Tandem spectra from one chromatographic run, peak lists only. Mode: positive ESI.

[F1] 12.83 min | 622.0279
m/z (Th):
622.0286 619.3982 558.0180 540.0021 475.9947 455.9846 393.9815 289.9388 269.9336 265.2749 248.9138 245.9392 232.9290 184.0770
I(rel):
1.00 0.05 0.05 0.12 0.05 0.07 0.05 0.05 0.06 0.04 0.05 0.10 0.05 0.05

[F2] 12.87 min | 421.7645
m/z (Th):
421.7620 340.1709 339.1632 338.1714 337.1685 334.1705 203.0208 199.0033 189.0051 185.0116 184.0739 174.9879 125.0011 86.0955
I(rel):
0.36 0.12 0.38 0.27 1.00 0.14 0.13 0.12 0.23 0.14 0.29 0.19 0.14 0.18

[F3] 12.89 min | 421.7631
m/z (Th):
421.7612 340.1838 339.1635 338.1702 337.1671 225.0486 189.0062 187.0039 184.0742 181.0300 174.9909 163.0187 124.9995 86.0976
I(rel):
0.15 0.11 0.33 0.22 1.00 0.17 0.12 0.20 0.47 0.16 0.12 0.22 0.15 0.50

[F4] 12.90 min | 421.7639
m/z (Th):
339.1620 337.1688 334.1729 225.0404 213.0414 189.0048 185.0154 184.9847 184.0728 181.0237 170.9973 163.0151 124.9991 86.0965
I(rel):
0.54 1.00 0.19 0.40 0.19 0.27 0.28 0.18 0.61 0.19 0.26 0.47 0.37 0.71

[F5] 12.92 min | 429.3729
m/z (Th):
429.3721 233.1554 219.1383 205.1214 191.1080 187.1116 177.0916 166.0939 165.0909 164.1166 163.1109 149.0958 135.0786 123.0815
I(rel):
1.00 0.04 0.06 0.12 0.05 0.03 0.08 0.13 0.52 0.07 0.12 0.13 0.03 0.03

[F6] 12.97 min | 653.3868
m/z (Th):
653.3858 650.4825 650.4229 414.7068 351.1777 331.1835 274.1617 258.1350 256.2200 253.0977 214.0854 184.0743 155.0694 155.0321
I(rel):
1.00 0.04 0.06 0.03 0.02 0.04 0.03 0.03 0.02 0.03 0.03 0.09 0.03 0.03

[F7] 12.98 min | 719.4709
m/z (Th):
719.4703 717.5336 607.3477 578.5177 577.5168 575.4943 507.3647 335.2285 199.0284 185.0778 184.0740 123.0412 95.0858 81.0695
I(rel):
1.00 0.03 0.08 0.04 0.07 0.03 0.03 0.02 0.02 0.05 0.51 0.03 0.03 0.02

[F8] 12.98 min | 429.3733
m/z (Th):
429.3738 427.3120 427.2064 411.3657 408.3914 357.1880 339.1918 239.0238 189.0028 184.0728 165.0897 128.9733 125.0030 121.1042
I(rel):
1.00 0.30 0.13 0.15 0.14 0.18 0.14 0.13 0.15 0.33 0.49 0.13 0.19 0.15

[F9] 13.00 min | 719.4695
m/z (Th):
719.4714 717.5803 717.5301 717.4752 716.5187 663.3928 608.3523 607.3417 577.5142 553.2923 467.7055 185.0781 184.0745 125.0025
I(rel):
1.00 0.07 0.07 0.03 0.07 0.05 0.07 0.10 0.10 0.04 0.03 0.07 0.51 0.03

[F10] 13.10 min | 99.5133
m/z (Th):
98.0075 97.0111 94.0006 91.9631 89.0025 88.0061 84.9959 84.0008 78.9999
I(rel):
0.48 1.00 0.12 0.03 0.19 0.70 0.05 0.05 0.19

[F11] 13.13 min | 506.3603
m/z (Th):
502.8345 483.7213 447.2772 405.2209 393.7610 268.1257 260.9504 181.0249 180.9109 174.9989 169.0457 163.0181 122.0334 86.0897
I(rel):
0.46 0.44 1.00 0.46 0.60 0.56 0.49 0.83 0.59 0.51 0.76 0.53 0.43 0.54

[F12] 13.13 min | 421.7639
m/z (Th):
421.7612 339.1647 338.1716 337.1680 334.1690 239.0552 225.0454 191.0012 189.0065 184.0747 170.9934 163.0165 124.9999 86.0985
I(rel):
0.18 0.27 0.24 1.00 0.24 0.18 0.16 0.13 0.25 0.36 0.15 0.26 0.20 0.46

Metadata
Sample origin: Mus musculus
Instrument: maXis 4G
Setting: specific-pathogen-free
Material: portal vein blood plasma
Dose: undiluted
Extract: methanol
Study: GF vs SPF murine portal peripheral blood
